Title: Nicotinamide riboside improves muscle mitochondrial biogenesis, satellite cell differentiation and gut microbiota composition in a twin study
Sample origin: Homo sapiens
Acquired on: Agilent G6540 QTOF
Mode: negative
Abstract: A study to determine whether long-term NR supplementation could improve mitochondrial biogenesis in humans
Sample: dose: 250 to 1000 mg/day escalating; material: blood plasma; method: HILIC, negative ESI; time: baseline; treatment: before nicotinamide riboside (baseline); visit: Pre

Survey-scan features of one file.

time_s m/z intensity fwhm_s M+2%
27 655.002 1.4e3 17 -
27 312.992 1.4e3 20 -
27 575.000 1.4e3 18 -
27 683.007 1.4e3 10 -
27 625.000 1.4e3 12 -
27 552.998 1.4e3 12 -
27 680.999 1.4e3 15 -
27 753.006 1.3e3 9 -
28 310.838 1.5e4 2 -
28 312.836 7.7e3 2 -
28 308.841 7.3e3 2 -
28 291.005 2.6e3 4 -
28 473.001 2.4e3 5 -
28 376.990 2.4e3 9 -
28 402.995 2.0e3 18 -
28 306.998 1.9e3 7 -
28 420.997 1.8e3 16 -
28 661.001 1.7e3 14 -
28 649.001 1.7e3 14 -
28 530.999 1.7e3 15 -
28 554.999 1.7e3 16 -
28 274.995 1.7e3 5 -
28 388.993 1.7e3 9 -
28 546.999 1.6e3 56 -
28 354.992 1.6e3 14 -
28 663.003 1.6e3 21 -
28 392.990 1.6e3 29 -
28 627.001 1.6e3 10 -
28 567.002 1.6e3 9 -
28 428.998 1.5e3 4 -
28 280.987 1.5e3 17 -
28 601.000 1.5e3 31 -
28 564.999 1.5e3 41 -
28 611.003 1.5e3 7 -
28 502.993 1.5e3 4 -
28 532.998 1.5e3 28 -
28 709.006 1.5e3 27 -
28 592.999 1.4e3 13 -
28 278.989 1.4e3 20 -
28 342.987 1.4e3 15 -
